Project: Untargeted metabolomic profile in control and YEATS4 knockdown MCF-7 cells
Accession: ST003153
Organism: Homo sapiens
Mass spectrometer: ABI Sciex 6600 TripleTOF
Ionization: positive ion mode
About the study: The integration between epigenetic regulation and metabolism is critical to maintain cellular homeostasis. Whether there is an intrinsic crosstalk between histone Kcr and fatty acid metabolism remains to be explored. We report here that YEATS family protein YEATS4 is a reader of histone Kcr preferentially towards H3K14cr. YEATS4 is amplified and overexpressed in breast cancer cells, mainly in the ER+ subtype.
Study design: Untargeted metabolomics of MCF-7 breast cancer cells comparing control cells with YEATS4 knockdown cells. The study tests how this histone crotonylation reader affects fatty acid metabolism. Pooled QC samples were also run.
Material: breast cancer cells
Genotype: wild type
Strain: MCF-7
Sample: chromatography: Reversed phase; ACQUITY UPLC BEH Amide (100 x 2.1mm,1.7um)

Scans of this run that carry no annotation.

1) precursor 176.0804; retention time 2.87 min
74.935 / 100, 77.041 / 33, 133.058 / 33, 50.910 / 29, 55.022 / 29, 56.050 / 29, 58.998 / 29, 64.002 / 29, 65.904 / 29, 66.908 / 29, 67.084 / 29, 67.927 / 29, 70.066 / 29, 104.062 / 29, 108.079 / 29, 109.971 / 29, 116.123 / 29, 117.985 / 29

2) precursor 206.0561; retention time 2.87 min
100.022 / 100, 58.997 / 53, 114.039 / 53, 86.008 / 40, 142.038 / 40, 86.993 / 26, 146.030 / 26, 43.021 / 13, 60.043 / 13, 75.046 / 13, 81.989 / 13, 84.052 / 13, 98.992 / 13, 116.036 / 13, 128.058 / 13, 132.013 / 13, 134.943 / 13, 145.084 / 13

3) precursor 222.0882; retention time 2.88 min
61.012 / 100, 56.051 / 94, 104.054 / 67, 110.063 / 42, 128.075 / 37, 133.038 / 24, 84.046 / 18, 174.085 / 17, 74.024 / 15, 45.034 / 10, 98.978 / 10, 102.061 / 10, 72.044 / 8, 156.069 / 8, 87.030 / 6, 58.994 / 4, 105.036 / 4, 112.043 / 4

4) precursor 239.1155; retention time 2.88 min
86.098 / 100, 61.012 / 38, 104.055 / 29, 44.049 / 19, 45.034 / 19, 56.049 / 19, 98.979 / 19, 110.098 / 19, 174.085 / 19, 43.918 / 10, 74.026 / 10, 84.051 / 10, 87.031 / 10, 102.059 / 10, 124.037 / 10, 128.070 / 10, 149.070 / 10, 151.069 / 10

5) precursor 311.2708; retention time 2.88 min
57.075 / 100, 69.072 / 100, 209.142 / 100, 80.943 / 50, 81.068 / 50, 83.087 / 50, 97.105 / 50, 98.008 / 50, 129.138 / 50, 136.077 / 50, 150.874 / 50, 152.078 / 50, 162.058 / 50, 183.841 / 50, 191.122 / 50, 196.840 / 50, 219.095 / 50, 223.084 / 50

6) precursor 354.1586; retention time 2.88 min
281.134 / 100, 225.100 / 75, 292.153 / 75, 130.071 / 50, 150.062 / 50, 152.076 / 50, 163.097 / 50, 181.100 / 50, 207.081 / 50, 249.113 / 50, 293.143 / 50, 46.976 / 25, 81.936 / 25, 104.122 / 25, 117.095 / 25, 132.837 / 25, 135.071 / 25, 149.816 / 25

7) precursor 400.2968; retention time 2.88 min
133.064 / 100, 87.060 / 29, 211.214 / 29, 116.035 / 17, 44.051 / 12, 85.033 / 12, 240.223 / 12, 268.250 / 12, 299.053 / 12, 58.974 / 6, 68.926 / 6, 74.027 / 6, 88.038 / 6, 95.089 / 6, 99.074 / 6, 144.094 / 6, 163.092 / 6, 173.072 / 6

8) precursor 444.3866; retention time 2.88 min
85.032 / 100, 87.056 / 50, 133.064 / 50, 145.048 / 50, 59.902 / 25, 60.082 / 25, 69.024 / 25, 71.070 / 25, 101.059 / 25, 149.897 / 25, 170.016 / 25, 173.064 / 25, 184.081 / 25, 211.033 / 25, 211.210 / 25, 236.824 / 25, 238.087 / 25, 241.165 / 25

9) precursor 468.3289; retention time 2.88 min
184.079 / 100, 104.107 / 6, 468.325 / 4, 86.096 / 2, 450.318 / 2, 125.007 / 2, 285.254 / 1

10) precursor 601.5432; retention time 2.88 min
184.081 / 100, 601.545 / 40, 104.111 / 11, 57.070 / 5, 86.100 / 5, 95.088 / 5, 121.105 / 5, 262.067 / 5, 265.270 / 5, 285.245 / 5, 313.296 / 5, 327.307 / 5, 341.326 / 5, 344.084 / 5, 362.087 / 5, 363.099 / 5, 369.068 / 5, 468.331 / 5

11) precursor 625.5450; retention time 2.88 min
625.539 / 100, 339.301 / 38, 203.190 / 9, 265.261 / 9, 67.054 / 8, 601.559 / 8, 81.072 / 6, 83.085 / 6, 109.107 / 6, 119.090 / 6, 341.323 / 6, 91.057 / 4, 95.091 / 4, 97.106 / 4, 105.068 / 4, 107.089 / 4, 121.108 / 4, 131.091 / 4

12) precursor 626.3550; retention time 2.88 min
339.299 / 100, 340.306 / 73, 234.161 / 58, 362.093 / 44, 69.070 / 29, 91.057 / 29, 95.086 / 29, 123.122 / 29, 131.087 / 29, 133.108 / 29, 135.121 / 29, 265.259 / 29, 342.319 / 29, 58.060 / 15, 67.054 / 15, 72.037 / 15, 111.121 / 15, 132.982 / 15

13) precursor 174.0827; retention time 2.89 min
74.934 / 100, 110.066 / 100, 84.048 / 67, 49.931 / 33, 56.051 / 33, 71.975 / 33, 80.055 / 33, 91.054 / 33, 118.072 / 33, 125.049 / 33, 130.075 / 33, 132.036 / 33, 146.070 / 33, 45.018 / 29, 50.081 / 29, 55.057 / 29, 66.955 / 29, 67.994 / 29

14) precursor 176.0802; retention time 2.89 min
84.047 / 100, 61.013 / 67, 70.065 / 33, 74.934 / 33, 76.931 / 33, 82.982 / 33, 102.063 / 33, 107.116 / 33, 113.899 / 33, 117.053 / 33, 133.046 / 33, 40.964 / 29, 71.878 / 29, 73.104 / 29, 112.873 / 29, 115.861 / 29, 116.057 / 29, 118.898 / 29

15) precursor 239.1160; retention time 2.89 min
86.097 / 100, 44.050 / 14, 98.979 / 14, 61.013 / 7, 77.040 / 7, 81.999 / 7, 102.884 / 7, 110.841 / 7, 122.056 / 7, 128.071 / 7, 130.019 / 7, 133.109 / 7, 157.891 / 7, 159.069 / 7, 199.101 / 7, 147.084 / 6, 148.141 / 6, 148.976 / 6

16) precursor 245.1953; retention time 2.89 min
86.099 / 100, 142.034 / 37, 101.985 / 25, 113.045 / 25, 57.066 / 12, 72.035 / 12, 87.043 / 12, 100.082 / 12, 134.954 / 12, 143.953 / 12, 147.059 / 12, 173.967 / 12, 210.190 / 12, 148.921 / 11, 149.106 / 11, 149.859 / 11, 150.003 / 11, 150.920 / 11

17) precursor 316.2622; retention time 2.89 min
85.028 / 100, 60.077 / 32, 68.050 / 16, 70.062 / 16, 73.962 / 16, 86.104 / 16, 97.071 / 16, 133.088 / 16, 135.093 / 16, 139.867 / 16, 145.192 / 16, 158.087 / 16, 163.126 / 16, 180.104 / 16, 234.027 / 16, 246.193 / 16, 256.112 / 16, 257.177 / 16

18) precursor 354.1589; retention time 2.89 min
152.076 / 100, 281.145 / 100, 275.124 / 75, 292.145 / 75, 130.066 / 50, 150.058 / 50, 163.095 / 50, 225.101 / 50, 249.112 / 50, 267.129 / 50, 293.145 / 50, 58.928 / 25, 72.998 / 25, 81.883 / 25, 134.056 / 25, 154.084 / 25, 160.824 / 25, 162.056 / 25

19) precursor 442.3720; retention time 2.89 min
442.371 / 100, 85.031 / 82, 145.055 / 18, 239.245 / 18, 275.124 / 18, 55.910 / 9, 60.080 / 9, 71.095 / 9, 84.910 / 9, 109.100 / 9, 139.042 / 9, 143.105 / 9, 144.107 / 9, 146.940 / 9, 150.825 / 9, 152.072 / 9, 156.204 / 9, 160.062 / 9

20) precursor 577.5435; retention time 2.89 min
577.546 / 100, 341.320 / 64, 482.338 / 30, 71.087 / 23, 104.108 / 18, 184.079 / 18, 57.072 / 9, 62.064 / 9, 81.069 / 9, 95.089 / 9, 99.085 / 9, 111.118 / 9, 155.015 / 9, 267.263 / 9, 299.271 / 9, 310.324 / 9, 464.336 / 9, 120.076 / 5

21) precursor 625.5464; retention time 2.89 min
625.544 / 100, 339.303 / 42, 577.552 / 8, 203.187 / 7, 119.090 / 7, 269.233 / 6, 265.261 / 6, 81.070 / 6, 341.317 / 6, 69.070 / 4, 95.086 / 4, 97.102 / 4, 121.107 / 4, 393.312 / 4, 83.087 / 3, 91.056 / 3, 105.074 / 3, 109.106 / 3

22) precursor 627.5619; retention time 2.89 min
627.567 / 100, 341.317 / 41, 625.547 / 35, 339.295 / 16, 203.189 / 9, 340.306 / 9, 67.056 / 8, 95.086 / 8, 119.091 / 6, 395.332 / 6, 57.074 / 4, 69.071 / 4, 71.088 / 4, 77.040 / 4, 79.055 / 4, 81.072 / 4, 83.088 / 4, 91.054 / 4

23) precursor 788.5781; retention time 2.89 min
603.554 / 100, 627.570 / 33, 340.352 / 8, 341.317 / 8, 117.144 / 4, 120.900 / 4, 170.854 / 4, 184.087 / 4, 282.956 / 4, 299.729 / 4, 313.113 / 4, 334.261 / 4, 336.276 / 4, 339.295 / 4, 380.305 / 4, 394.112 / 4, 394.690 / 4, 419.233 / 4

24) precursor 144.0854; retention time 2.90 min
117.077 / 100, 91.057 / 91, 144.088 / 91, 115.062 / 72, 127.059 / 54, 70.067 / 36, 75.024 / 36, 77.042 / 36, 90.051 / 36, 98.061 / 36, 102.053 / 36, 103.059 / 36, 116.054 / 36, 128.056 / 36, 142.066 / 36, 57.036 / 18, 62.933 / 18, 89.045 / 18

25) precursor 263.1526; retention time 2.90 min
86.099 / 100, 104.056 / 35, 56.051 / 21, 61.013 / 21, 117.077 / 14, 143.074 / 14, 199.107 / 14, 232.083 / 14, 256.011 / 14, 72.880 / 7, 74.063 / 7, 78.987 / 7, 79.956 / 7, 83.905 / 7, 110.970 / 7, 114.902 / 7, 115.027 / 7, 128.044 / 7

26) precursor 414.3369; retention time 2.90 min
414.341 / 100, 85.029 / 43, 60.083 / 26, 145.055 / 17, 147.078 / 17, 373.057 / 17, 86.097 / 9, 109.073 / 9, 130.050 / 9, 136.070 / 9, 151.022 / 9, 158.059 / 9, 162.143 / 9, 166.987 / 9, 171.075 / 9, 187.079 / 9, 190.134 / 9, 210.078 / 9

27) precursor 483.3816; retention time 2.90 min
342.320 / 100, 184.081 / 70, 104.109 / 63, 44.050 / 46, 105.114 / 17, 341.320 / 14, 185.079 / 11, 465.339 / 11, 62.065 / 8, 155.017 / 8, 311.328 / 8, 86.095 / 5, 87.100 / 5, 267.279 / 5, 340.313 / 5, 389.136 / 5, 414.344 / 5, 45.034 / 3

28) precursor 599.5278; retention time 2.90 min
599.521 / 100, 313.290 / 46, 510.390 / 27, 184.079 / 21, 95.086 / 16, 104.109 / 16, 203.185 / 13, 93.073 / 10, 239.243 / 10, 361.105 / 10, 71.088 / 6, 81.073 / 6, 83.085 / 6, 107.090 / 6, 121.104 / 6, 131.092 / 6, 257.263 / 6, 492.359 / 6

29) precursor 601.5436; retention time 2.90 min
601.543 / 100, 599.528 / 30, 263.250 / 24, 313.290 / 24, 362.092 / 18, 363.100 / 18, 599.349 / 18, 67.054 / 12, 81.073 / 12, 86.096 / 12, 95.090 / 12, 109.103 / 12, 166.068 / 12, 265.258 / 12, 361.105 / 12, 57.068 / 6, 105.071 / 6, 133.095 / 6

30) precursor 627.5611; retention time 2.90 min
627.553 / 100, 341.315 / 20, 203.183 / 12, 601.536 / 10, 95.089 / 6, 339.303 / 6, 57.070 / 4, 71.087 / 4, 81.073 / 4, 85.103 / 4, 91.057 / 4, 93.073 / 4, 109.103 / 4, 111.121 / 4, 119.093 / 4, 171.113 / 4, 267.272 / 4, 269.237 / 4

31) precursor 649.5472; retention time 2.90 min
649.549 / 100, 627.556 / 32, 341.312 / 14, 81.069 / 10, 97.106 / 10, 131.093 / 10, 55.053 / 5, 57.075 / 5, 79.057 / 5, 95.090 / 5, 102.863 / 5, 105.071 / 5, 117.069 / 5, 121.990 / 5, 145.097 / 5, 149.133 / 5, 155.150 / 5, 159.114 / 5

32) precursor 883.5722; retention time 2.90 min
623.525 / 100, 883.566 / 22, 649.531 / 14, 313.292 / 11, 367.271 / 7, 555.291 / 7, 606.572 / 7, 53.975 / 4, 153.934 / 4, 161.889 / 4, 213.169 / 4, 269.228 / 4, 311.273 / 4, 338.656 / 4, 339.318 / 4, 371.279 / 4, 379.231 / 4, 385.287 / 4

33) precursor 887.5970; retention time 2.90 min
627.553 / 100, 623.528 / 93, 626.553 / 39, 269.224 / 26, 610.521 / 26, 883.583 / 26, 887.594 / 26, 51.031 / 13, 145.073 / 13, 183.123 / 13, 246.934 / 13, 259.812 / 13, 271.217 / 13, 313.282 / 13, 326.402 / 13, 339.287 / 13, 341.310 / 13, 343.275 / 13

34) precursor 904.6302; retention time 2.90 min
627.563 / 100, 625.544 / 17, 626.525 / 13, 341.317 / 9, 795.744 / 9, 140.003 / 4, 246.826 / 4, 287.246 / 4, 315.273 / 4, 340.210 / 4, 343.275 / 4, 357.416 / 4, 371.726 / 4, 433.902 / 4, 448.931 / 4, 450.755 / 4, 484.300 / 4, 484.969 / 4

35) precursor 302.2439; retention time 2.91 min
85.030 / 100, 47.034 / 15, 55.054 / 15, 57.070 / 15, 71.063 / 15, 111.106 / 15, 127.981 / 15, 226.929 / 15, 230.980 / 15, 243.159 / 15, 243.764 / 15, 254.969 / 15, 284.177 / 15, 187.037 / 12, 188.088 / 12, 190.024 / 12, 191.198 / 12, 192.927 / 12

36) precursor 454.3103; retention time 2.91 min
313.280 / 100, 184.077 / 8, 44.051 / 5, 57.035 / 5, 71.083 / 5, 109.104 / 5, 239.250 / 5, 257.261 / 5, 311.281 / 5, 62.063 / 3, 64.082 / 3, 67.055 / 3, 85.102 / 3, 92.947 / 3, 95.089 / 3, 97.100 / 3, 99.120 / 3, 107.084 / 3

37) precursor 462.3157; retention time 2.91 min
341.032 / 100, 313.288 / 82, 44.051 / 38, 147.069 / 25, 73.050 / 13, 109.036 / 13, 110.044 / 13, 183.919 / 13, 184.089 / 13, 215.226 / 13, 227.130 / 13, 228.076 / 13, 275.220 / 13, 282.294 / 13, 289.176 / 13, 293.196 / 13, 308.303 / 13, 311.271 / 13

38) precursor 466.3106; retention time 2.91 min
184.081 / 100, 325.301 / 17, 294.294 / 12, 341.032 / 12, 448.300 / 12, 86.099 / 6, 94.977 / 6, 104.104 / 6, 128.123 / 6, 153.154 / 6, 157.930 / 6, 198.042 / 6, 208.083 / 6, 210.098 / 6, 282.956 / 6, 290.713 / 6, 317.103 / 6, 320.118 / 6

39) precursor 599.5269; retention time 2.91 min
496.363 / 100, 184.081 / 56, 104.109 / 30, 478.344 / 16, 599.529 / 8, 313.285 / 5, 258.113 / 2, 86.096 / 2, 419.277 / 1

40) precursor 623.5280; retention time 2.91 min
623.525 / 100, 599.515 / 16, 313.283 / 9, 239.250 / 6, 105.071 / 5, 57.070 / 4, 71.088 / 4, 81.070 / 4, 91.054 / 4, 93.072 / 4, 95.088 / 4, 119.085 / 4, 131.090 / 4, 201.165 / 4, 599.347 / 4, 67.056 / 2, 79.058 / 2, 83.092 / 2

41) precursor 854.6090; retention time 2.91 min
577.550 / 100, 575.518 / 92, 760.609 / 50, 184.087 / 14, 549.491 / 14, 576.537 / 14, 102.018 / 7, 112.939 / 7, 167.100 / 7, 267.022 / 7, 287.177 / 7, 318.890 / 7, 324.265 / 7, 368.701 / 7, 371.829 / 7, 379.333 / 7, 406.121 / 7, 484.530 / 7

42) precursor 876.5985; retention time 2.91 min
599.522 / 100, 577.509 / 9, 313.298 / 6, 554.090 / 6, 87.876 / 3, 191.006 / 3, 208.099 / 3, 235.843 / 3, 245.177 / 3, 269.240 / 3, 279.903 / 3, 373.435 / 3, 407.888 / 3, 432.163 / 3, 447.191 / 3, 471.017 / 3, 486.828 / 3, 536.142 / 3

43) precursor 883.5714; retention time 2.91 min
623.518 / 100, 599.512 / 28, 313.283 / 18, 367.277 / 9, 605.580 / 9, 606.570 / 9, 689.126 / 9, 801.954 / 9, 99.047 / 4, 116.104 / 4, 147.112 / 4, 188.836 / 4, 208.941 / 4, 211.157 / 4, 222.134 / 4, 254.025 / 4, 257.130 / 4, 299.206 / 4

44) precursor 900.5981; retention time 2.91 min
623.539 / 100, 271.320 / 7, 313.283 / 7, 621.982 / 7, 661.394 / 7, 883.555 / 7, 43.909 / 4, 98.930 / 4, 101.113 / 4, 185.870 / 4, 224.013 / 4, 224.775 / 4, 267.219 / 4, 293.229 / 4, 311.274 / 4, 339.293 / 4, 350.979 / 4, 369.289 / 4

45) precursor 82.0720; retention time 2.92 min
54.044 / 100, 40.020 / 50, 52.027 / 50, 71.016 / 50, 71.942 / 50, 75.068 / 50, 41.029 / 43, 42.037 / 43, 45.929 / 43, 48.920 / 43, 50.947 / 43, 57.029 / 43, 60.061 / 43, 60.963 / 43, 62.027 / 43, 62.931 / 43, 63.059 / 43, 65.027 / 43

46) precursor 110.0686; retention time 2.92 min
82.072 / 100, 54.043 / 53, 58.070 / 12, 52.028 / 7, 86.071 / 1, 100.085 / 1

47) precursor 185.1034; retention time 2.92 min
110.069 / 100, 82.072 / 40, 58.071 / 5

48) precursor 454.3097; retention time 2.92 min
110.069 / 100, 82.073 / 30, 313.285 / 19, 58.069 / 5, 44.050 / 3, 54.044 / 3, 126.027 / 3, 52.030 / 1, 62.064 / 1, 86.071 / 1, 100.081 / 1, 184.077 / 1, 282.290 / 1

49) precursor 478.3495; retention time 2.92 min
337.279 / 100, 44.051 / 54, 313.285 / 54, 86.098 / 41, 96.980 / 27, 263.244 / 27, 394.054 / 27, 419.277 / 27, 47.028 / 14, 51.052 / 14, 67.058 / 14, 71.091 / 14, 73.097 / 14, 85.105 / 14, 109.104 / 14, 137.136 / 14, 152.843 / 14, 155.017 / 14

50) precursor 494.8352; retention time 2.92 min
184.079 / 100, 104.109 / 81, 185.080 / 16, 105.113 / 14, 477.327 / 8, 86.098 / 7, 476.333 / 6, 311.271 / 4, 258.122 / 2, 125.000 / 2, 478.353 / 2, 60.083 / 2, 312.276 / 2, 417.256 / 2, 71.076 / 1, 418.262 / 1

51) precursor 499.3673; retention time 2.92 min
104.109 / 100, 184.081 / 93, 185.085 / 42, 499.370 / 40, 495.343 / 35, 494.345 / 30, 105.117 / 20, 186.077 / 20, 481.352 / 20, 477.340 / 12, 479.356 / 12, 86.099 / 8, 106.119 / 8, 182.804 / 8, 187.089 / 8, 258.122 / 8, 311.274 / 8, 368.199 / 8

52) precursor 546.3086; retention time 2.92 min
546.301 / 100, 262.062 / 47, 104.106 / 19, 285.249 / 19, 182.092 / 13, 273.718 / 13, 499.395 / 13, 528.277 / 13, 40.922 / 6, 86.124 / 6, 88.960 / 6, 106.095 / 6, 138.028 / 6, 184.085 / 6, 186.062 / 6, 188.113 / 6, 211.993 / 6, 249.791 / 6

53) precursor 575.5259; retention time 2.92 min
575.522 / 100, 95.089 / 14, 262.059 / 9, 135.121 / 9, 265.263 / 7, 237.228 / 7, 97.102 / 7, 81.070 / 6, 83.085 / 5, 109.104 / 5, 67.055 / 4, 111.122 / 4, 121.107 / 4, 104.111 / 3, 123.122 / 3, 137.140 / 3, 219.224 / 3, 263.066 / 3

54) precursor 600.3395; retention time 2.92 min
575.528 / 100, 600.342 / 98, 362.097 / 72, 313.285 / 20, 266.104 / 14, 344.086 / 14, 104.108 / 11, 314.281 / 11, 410.984 / 11, 81.069 / 8, 575.353 / 8, 69.071 / 6, 105.077 / 6, 121.106 / 6, 123.115 / 6, 146.106 / 6, 203.185 / 6, 237.235 / 6

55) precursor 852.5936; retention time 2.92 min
575.525 / 100, 600.338 / 44, 600.541 / 21, 667.556 / 21, 685.364 / 21, 362.100 / 14, 622.817 / 14, 104.111 / 7, 141.155 / 7, 184.936 / 7, 217.784 / 7, 293.364 / 7, 296.299 / 7, 298.298 / 7, 312.269 / 7, 313.268 / 7, 333.727 / 7, 339.293 / 7

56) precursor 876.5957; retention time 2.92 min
599.522 / 100, 575.525 / 34, 313.288 / 21, 329.737 / 11, 555.070 / 11, 872.760 / 11, 50.958 / 5, 147.160 / 5, 265.060 / 5, 269.233 / 5, 297.332 / 5, 318.187 / 5, 395.000 / 5, 405.037 / 5, 420.368 / 5, 444.491 / 5, 453.774 / 5, 464.037 / 5

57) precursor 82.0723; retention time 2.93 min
54.044 / 100, 41.024 / 40, 40.022 / 20, 41.945 / 20, 62.885 / 20, 44.027 / 17, 46.908 / 17, 48.927 / 17, 49.965 / 17, 50.998 / 17, 51.958 / 17, 54.981 / 17, 55.995 / 17, 67.974 / 17, 71.076 / 17, 71.876 / 17, 72.090 / 17, 73.034 / 17

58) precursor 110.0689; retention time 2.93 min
82.072 / 100, 54.043 / 48, 58.071 / 16, 52.029 / 9, 86.069 / 3, 53.037 / 1, 100.085 / 1

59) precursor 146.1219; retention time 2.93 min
87.047 / 100, 43.018 / 49, 60.082 / 7, 58.071 / 6, 82.076 / 6, 110.079 / 4, 54.044 / 3, 86.103 / 3, 91.056 / 3, 100.082 / 3, 69.041 / 1, 77.038 / 1, 100.915 / 1, 112.997 / 1, 118.074 / 1, 119.073 / 1, 128.078 / 1, 40.960 / 1

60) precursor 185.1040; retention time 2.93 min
110.069 / 100, 82.073 / 37, 58.071 / 5

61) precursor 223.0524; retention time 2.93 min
110.069 / 100, 82.073 / 22, 58.070 / 9, 54.042 / 4, 179.057 / 3, 67.981 / 2, 149.029 / 2, 86.070 / 2, 56.964 / 1, 65.968 / 1, 100.085 / 1, 152.048 / 1

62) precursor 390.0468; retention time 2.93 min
205.988 / 100, 331.009 / 65, 136.067 / 23, 373.006 / 23, 88.046 / 16, 223.991 / 16, 302.177 / 16, 45.005 / 8, 49.022 / 8, 51.052 / 8, 55.049 / 8, 70.097 / 8, 78.992 / 8, 140.031 / 8, 149.025 / 8, 165.043 / 8, 171.973 / 8, 179.063 / 8

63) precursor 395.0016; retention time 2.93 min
335.977 / 100, 376.985 / 100, 90.863 / 50, 97.005 / 50, 147.057 / 50, 150.008 / 50, 158.041 / 50, 196.774 / 50, 205.994 / 50, 236.067 / 50, 242.014 / 50, 277.000 / 50, 284.274 / 50, 302.766 / 50, 308.935 / 50, 330.996 / 50, 352.985 / 50, 358.986 / 50

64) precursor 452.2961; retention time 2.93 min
311.269 / 100, 44.051 / 4, 97.102 / 4, 219.215 / 4, 237.235 / 4, 81.073 / 3, 95.085 / 3, 109.109 / 3, 121.104 / 3, 135.121 / 3, 137.135 / 3, 149.135 / 3, 57.071 / 2, 67.055 / 2, 69.071 / 2, 79.053 / 2, 83.083 / 2, 93.073 / 2

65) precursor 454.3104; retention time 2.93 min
313.285 / 100, 44.050 / 58, 311.264 / 10, 282.290 / 9, 62.062 / 8, 155.015 / 5, 184.075 / 5, 198.056 / 5, 393.262 / 5, 81.072 / 4, 124.020 / 4, 216.074 / 4, 239.250 / 4, 57.071 / 3, 104.112 / 3, 109.105 / 3, 142.029 / 3, 280.289 / 3

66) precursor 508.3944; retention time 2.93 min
367.336 / 100, 313.285 / 49, 104.109 / 45, 44.050 / 40, 62.062 / 19, 184.073 / 19, 155.012 / 8, 166.070 / 8, 245.265 / 8, 293.302 / 8, 336.348 / 8, 358.688 / 8, 447.301 / 8, 142.036 / 4, 145.080 / 4, 151.048 / 4, 151.967 / 4, 192.902 / 4

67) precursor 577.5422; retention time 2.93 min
577.543 / 100, 367.336 / 23, 69.073 / 15, 81.070 / 15, 95.088 / 15, 109.101 / 15, 167.146 / 15, 265.268 / 15, 393.170 / 15, 508.354 / 15, 104.118 / 8, 137.141 / 8, 158.119 / 8, 178.965 / 8, 184.081 / 8, 229.038 / 8, 237.235 / 8, 239.248 / 8

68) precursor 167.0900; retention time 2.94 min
94.067 / 100, 150.058 / 96, 122.064 / 69, 67.053 / 49, 110.069 / 48, 149.079 / 44, 82.074 / 26, 84.998 / 26, 53.038 / 17, 65.043 / 17, 80.054 / 17, 89.877 / 17, 93.059 / 17, 121.087 / 17, 42.037 / 9, 52.066 / 9, 55.028 / 9, 56.052 / 9

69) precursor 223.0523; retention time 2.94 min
67.983 / 100, 179.057 / 50, 98.976 / 34, 56.966 / 22, 149.031 / 22, 165.045 / 22, 59.063 / 11, 65.964 / 11, 99.988 / 11, 122.064 / 11, 207.028 / 11, 40.019 / 6, 54.980 / 6, 60.054 / 6, 71.953 / 6, 72.962 / 6, 82.998 / 6, 83.977 / 6

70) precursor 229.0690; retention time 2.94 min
153.856 / 100, 229.072 / 100, 61.973 / 50, 74.001 / 50, 74.974 / 50, 87.931 / 50, 110.070 / 50, 111.051 / 50, 115.961 / 50, 138.845 / 50, 146.926 / 50, 149.022 / 50, 152.045 / 50, 157.150 / 50, 168.136 / 50, 168.915 / 50, 179.057 / 50, 194.841 / 50

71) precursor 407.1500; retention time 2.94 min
223.050 / 100, 179.057 / 87, 319.158 / 15, 241.060 / 10, 110.069 / 8, 197.066 / 7, 407.144 / 6, 337.181 / 4, 350.121 / 4, 65.964 / 3, 67.981 / 3, 166.097 / 3, 194.939 / 3, 222.044 / 3, 323.827 / 3, 363.157 / 3, 71.087 / 1, 86.954 / 1

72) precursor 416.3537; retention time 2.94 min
85.029 / 100, 416.355 / 94, 223.050 / 29, 145.055 / 14, 60.082 / 12, 179.063 / 12, 237.233 / 10, 103.041 / 7, 339.264 / 7, 46.066 / 5, 83.088 / 5, 111.050 / 5, 123.119 / 5, 129.060 / 5, 144.110 / 5, 255.164 / 5, 319.161 / 5, 357.262 / 5

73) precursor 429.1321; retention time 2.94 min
245.037 / 100, 429.127 / 62, 263.045 / 43, 385.141 / 31, 416.350 / 12, 341.152 / 6, 85.032 / 4, 60.085 / 2, 94.949 / 2, 98.990 / 2, 127.083 / 2, 144.102 / 2, 183.142 / 2, 191.970 / 2, 197.246 / 2, 199.133 / 2, 208.848 / 2, 212.126 / 2

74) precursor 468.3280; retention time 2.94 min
184.081 / 100, 104.108 / 75, 468.325 / 33, 450.317 / 13, 86.097 / 9, 327.299 / 8, 258.122 / 4, 245.032 / 4, 285.247 / 3, 44.050 / 3, 60.084 / 3, 429.130 / 2, 166.070 / 2, 391.236 / 2, 62.063 / 1, 71.088 / 1, 95.088 / 1, 136.074 / 1
